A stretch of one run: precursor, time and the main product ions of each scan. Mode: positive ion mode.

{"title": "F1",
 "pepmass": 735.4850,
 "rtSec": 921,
 "Mz": [89.0602, 199.1333, 733.4170, 733.4710, 733.9191, 735.4865],
 "int": [6, 8, 20, 11, 22, 100]}

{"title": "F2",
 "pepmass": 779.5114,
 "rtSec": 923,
 "Mz": [199.1332, 215.1278, 777.4434, 777.4940, 777.9450, 779.5121],
 "int": [6, 5, 32, 13, 24, 100]}

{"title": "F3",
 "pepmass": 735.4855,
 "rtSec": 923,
 "Mz": [190.1273, 199.1328, 733.4173, 733.4721, 733.9178, 735.4855],
 "int": [5, 6, 20, 14, 19, 100]}

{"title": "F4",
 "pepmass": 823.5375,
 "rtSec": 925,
 "Mz": [89.0598, 199.1344, 821.4712, 821.5205, 821.9675, 823.5377],
 "int": [5, 5, 23, 15, 18, 100]}

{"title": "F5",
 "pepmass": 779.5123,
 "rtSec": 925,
 "Mz": [89.0598, 190.1265, 199.1332, 777.4440, 777.4966, 777.9405, 779.5102],
 "int": [7, 6, 5, 29, 13, 24, 100]}

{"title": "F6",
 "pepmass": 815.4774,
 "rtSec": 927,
 "Mz": [89.0594, 133.0857, 171.1383, 177.1109, 199.1331, 215.1272, 325.2750, 815.4752],
 "int": [9, 8, 17, 5, 8, 11, 17, 100]}

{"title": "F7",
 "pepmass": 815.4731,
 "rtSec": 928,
 "Mz": [89.0596, 133.0855, 171.1384, 199.1319, 215.1287, 323.2575, 325.2733, 815.4760],
 "int": [8, 5, 16, 10, 8, 5, 12, 100]}

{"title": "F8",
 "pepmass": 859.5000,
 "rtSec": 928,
 "Mz": [89.0601, 133.0846, 171.1377, 199.1333, 215.1283, 227.1637, 325.2743, 859.5024],
 "int": [7, 5, 11, 12, 9, 4, 8, 100]}

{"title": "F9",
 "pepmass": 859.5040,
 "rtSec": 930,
 "Mz": [171.1378, 199.1324, 200.1367, 215.1279, 227.1642, 325.2729, 859.5010],
 "int": [9, 19, 5, 7, 7, 7, 100]}

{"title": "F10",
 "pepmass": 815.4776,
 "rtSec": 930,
 "Mz": [171.1384, 199.1330, 215.1291, 227.1641, 325.2746, 815.4749],
 "int": [8, 19, 5, 6, 7, 100]}

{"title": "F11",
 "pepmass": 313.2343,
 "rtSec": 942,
 "Mz": [238.0648, 239.0725, 240.0802, 241.0872, 265.0756, 266.0845, 267.0896, 268.0938, 294.0795, 295.0863, 296.0895, 311.1976, 313.2353],
 "int": [7, 7, 15, 7, 9, 100, 45, 9, 14, 45, 8, 12, 86]}

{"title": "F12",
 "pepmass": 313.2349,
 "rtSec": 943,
 "Mz": [238.0644, 240.0797, 241.0886, 265.0758, 266.0833, 267.0894, 294.0783, 295.0857, 296.0888, 311.1979, 313.2347],
 "int": [9, 13, 12, 12, 100, 38, 14, 37, 9, 18, 83]}

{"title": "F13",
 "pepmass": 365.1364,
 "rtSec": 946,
 "Mz": [243.0995, 365.1366],
 "int": [11, 100]}

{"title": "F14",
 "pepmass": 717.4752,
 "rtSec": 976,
 "Mz": [199.1328, 717.4752],
 "int": [5, 100]}

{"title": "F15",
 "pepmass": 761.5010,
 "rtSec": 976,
 "Mz": [184.0731, 301.1414, 761.5015],
 "int": [14, 16, 100]}

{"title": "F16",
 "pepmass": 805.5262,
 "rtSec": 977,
 "Mz": [199.1323, 805.5272],
 "int": [4, 100]}

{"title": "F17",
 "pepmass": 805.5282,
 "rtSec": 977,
 "Mz": [133.0860, 199.1329, 215.1282, 805.5288],
 "int": [3, 6, 3, 100]}

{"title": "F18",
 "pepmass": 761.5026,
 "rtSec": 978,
 "Mz": [89.0594, 133.0867, 184.0737, 199.1337, 301.1414, 372.2736, 761.5018],
 "int": [4, 5, 10, 6, 10, 4, 100]}

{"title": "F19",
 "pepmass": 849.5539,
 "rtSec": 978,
 "Mz": [775.4830, 847.5343, 849.5544],
 "int": [6, 5, 100]}

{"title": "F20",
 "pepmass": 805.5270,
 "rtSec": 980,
 "Mz": [199.1329, 372.2743, 805.5275],
 "int": [6, 4, 100]}

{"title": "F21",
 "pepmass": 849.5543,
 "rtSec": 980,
 "Mz": [199.1327, 372.2746, 775.4822, 849.5543],
 "int": [5, 4, 5, 100]}

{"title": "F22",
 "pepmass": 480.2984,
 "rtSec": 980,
 "Mz": [67.0543, 89.0596, 95.0850, 133.0861, 307.2631, 478.2831, 478.7837, 480.2975],
 "int": [5, 7, 6, 5, 11, 9, 9, 100]}

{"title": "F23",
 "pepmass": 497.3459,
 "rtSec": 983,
 "Mz": [497.3450],
 "int": [100]}

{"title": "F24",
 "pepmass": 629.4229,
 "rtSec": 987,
 "Mz": [199.1328, 629.4224],
 "int": [11, 100]}

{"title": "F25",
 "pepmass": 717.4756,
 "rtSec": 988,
 "Mz": [199.1332, 307.2646, 717.4763],
 "int": [5, 4, 100]}

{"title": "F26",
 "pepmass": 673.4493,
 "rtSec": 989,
 "Mz": [199.1330, 533.4557, 534.4603, 673.4482],
 "int": [7, 10, 3, 100]}

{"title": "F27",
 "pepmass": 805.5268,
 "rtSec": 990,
 "Mz": [177.1125, 199.1333, 307.2624, 372.2752, 803.4549, 803.5084, 803.9598, 805.5272],
 "int": [2, 4, 2, 2, 5, 2, 4, 100]}

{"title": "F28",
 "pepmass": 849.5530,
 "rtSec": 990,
 "Mz": [199.1339, 372.2776, 775.4818, 847.4847, 847.5305, 847.9865, 849.5551],
 "int": [5, 3, 3, 5, 2, 7, 100]}

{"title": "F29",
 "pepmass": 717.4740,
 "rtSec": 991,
 "Mz": [199.1328, 307.2636, 372.2748, 717.4763],
 "int": [5, 4, 4, 100]}

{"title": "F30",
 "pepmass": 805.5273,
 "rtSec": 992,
 "Mz": [89.0601, 133.0863, 199.1330, 307.2641, 372.2757, 635.3586, 731.4554, 803.4586, 803.9597, 805.5266],
 "int": [2, 2, 5, 4, 3, 2, 3, 4, 4, 100]}

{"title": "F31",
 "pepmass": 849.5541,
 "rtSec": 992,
 "Mz": [199.1327, 307.2642, 372.2733, 775.4787, 847.4818, 847.9868, 849.5533],
 "int": [4, 3, 4, 4, 6, 6, 100]}

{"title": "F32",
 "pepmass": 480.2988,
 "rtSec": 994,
 "Mz": [81.0699, 95.0863, 133.0865, 307.2635, 478.2828, 478.7833, 480.2981],
 "int": [4, 4, 4, 7, 5, 7, 100]}

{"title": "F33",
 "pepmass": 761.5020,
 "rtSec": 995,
 "Mz": [184.0731, 199.1331, 307.2637, 761.5005],
 "int": [8, 2, 3, 100]}

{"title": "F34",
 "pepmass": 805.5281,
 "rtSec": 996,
 "Mz": [199.1331, 307.2631, 372.2760, 803.4572, 805.5274],
 "int": [2, 2, 1, 2, 100]}

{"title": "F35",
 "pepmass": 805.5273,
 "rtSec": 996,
 "Mz": [199.1332, 307.2629, 803.4612, 803.9601, 805.5284],
 "int": [3, 2, 2, 2, 100]}

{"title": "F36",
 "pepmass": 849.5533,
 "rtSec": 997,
 "Mz": [199.1329, 307.2635, 847.9855, 849.5540],
 "int": [2, 2, 2, 100]}

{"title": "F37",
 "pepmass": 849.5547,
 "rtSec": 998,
 "Mz": [89.0598, 199.1329, 307.2651, 849.5540],
 "int": [2, 3, 2, 100]}

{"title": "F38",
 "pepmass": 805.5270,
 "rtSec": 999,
 "Mz": [307.2642, 803.4552, 805.5270],
 "int": [2, 2, 100]}

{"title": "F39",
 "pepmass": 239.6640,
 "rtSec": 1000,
 "Mz": [167.0722, 218.1348, 225.1454, 230.0978],
 "int": [15, 100, 54, 15]}

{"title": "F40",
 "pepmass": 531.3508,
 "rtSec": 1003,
 "Mz": [199.1335, 531.3499],
 "int": [4, 100]}

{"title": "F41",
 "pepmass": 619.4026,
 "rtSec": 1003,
 "Mz": [199.1329, 212.9162, 225.9303, 227.9262, 228.9104, 229.9219, 243.9418, 245.9369, 246.9220, 247.9333, 248.9162, 267.9406, 290.9265, 619.4023],
 "int": [8, 8, 12, 14, 12, 10, 5, 6, 6, 5, 6, 7, 5, 100]}

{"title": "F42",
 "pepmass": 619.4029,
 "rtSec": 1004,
 "Mz": [199.1329, 210.9198, 212.9153, 225.9306, 227.9263, 228.9101, 229.9220, 243.9401, 245.9378, 247.9335, 248.9176, 267.9421, 540.0067, 619.4021],
 "int": [6, 4, 6, 9, 15, 8, 8, 5, 5, 6, 4, 6, 4, 100]}

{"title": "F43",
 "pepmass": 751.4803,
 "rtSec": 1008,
 "Mz": [199.1325, 323.2587, 751.4810],
 "int": [4, 7, 100]}

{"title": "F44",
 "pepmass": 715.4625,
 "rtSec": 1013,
 "Mz": [199.1331, 715.4600],
 "int": [8, 100]}

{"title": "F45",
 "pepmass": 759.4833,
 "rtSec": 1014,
 "Mz": [86.0966, 125.0005, 184.0737, 185.0758, 199.1331, 759.4873],
 "int": [6, 12, 74, 6, 10, 100]}

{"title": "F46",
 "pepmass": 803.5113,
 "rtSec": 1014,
 "Mz": [89.0600, 199.1321, 803.5116],
 "int": [4, 5, 100]}

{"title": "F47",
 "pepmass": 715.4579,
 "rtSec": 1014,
 "Mz": [199.1334, 715.4601],
 "int": [10, 100]}

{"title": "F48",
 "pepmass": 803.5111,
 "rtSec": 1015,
 "Mz": [199.1324, 803.5121],
 "int": [5, 100]}

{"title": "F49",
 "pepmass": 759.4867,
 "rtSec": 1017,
 "Mz": [86.0963, 125.0000, 184.0733, 199.1326, 759.4855],
 "int": [9, 6, 63, 5, 100]}

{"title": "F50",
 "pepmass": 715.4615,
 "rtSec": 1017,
 "Mz": [199.1329, 715.4593],
 "int": [4, 100]}

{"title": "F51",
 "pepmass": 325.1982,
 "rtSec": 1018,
 "Mz": [325.1991],
 "int": [100]}

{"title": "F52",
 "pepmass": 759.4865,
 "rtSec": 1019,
 "Mz": [86.0965, 124.9998, 184.0733, 185.0754, 199.1322, 759.4854],
 "int": [7, 9, 81, 4, 4, 100]}

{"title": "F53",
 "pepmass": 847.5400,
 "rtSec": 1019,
 "Mz": [847.4739, 847.5374],
 "int": [5, 100]}

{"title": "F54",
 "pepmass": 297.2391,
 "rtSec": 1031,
 "Mz": [74.0964, 297.2409],
 "int": [48, 100]}

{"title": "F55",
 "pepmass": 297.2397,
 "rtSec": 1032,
 "Mz": [297.2402],
 "int": [100]}

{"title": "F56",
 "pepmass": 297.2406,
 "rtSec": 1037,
 "Mz": [74.0962, 83.0852, 297.2403],
 "int": [6, 4, 100]}

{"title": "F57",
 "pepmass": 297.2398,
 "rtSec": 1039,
 "Mz": [69.0699, 74.0966, 81.0696, 97.1015, 297.2400],
 "int": [6, 6, 9, 9, 100]}

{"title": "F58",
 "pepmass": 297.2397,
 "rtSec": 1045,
 "Mz": [69.0694, 74.0967, 83.0862, 297.2408],
 "int": [6, 6, 7, 100]}

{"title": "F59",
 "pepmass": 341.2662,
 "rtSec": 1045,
 "Mz": [298.2748, 341.2662],
 "int": [5, 100]}

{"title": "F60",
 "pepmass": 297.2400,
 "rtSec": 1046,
 "Mz": [297.2405],
 "int": [100]}

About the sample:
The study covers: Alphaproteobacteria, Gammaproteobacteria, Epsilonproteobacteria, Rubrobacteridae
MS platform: maXis
Preparation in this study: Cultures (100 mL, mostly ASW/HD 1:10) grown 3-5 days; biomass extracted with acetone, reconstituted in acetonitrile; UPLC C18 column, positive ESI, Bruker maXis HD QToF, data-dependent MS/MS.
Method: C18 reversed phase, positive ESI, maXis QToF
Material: bacterial cells
Extract: acetone extract of biomass
Title: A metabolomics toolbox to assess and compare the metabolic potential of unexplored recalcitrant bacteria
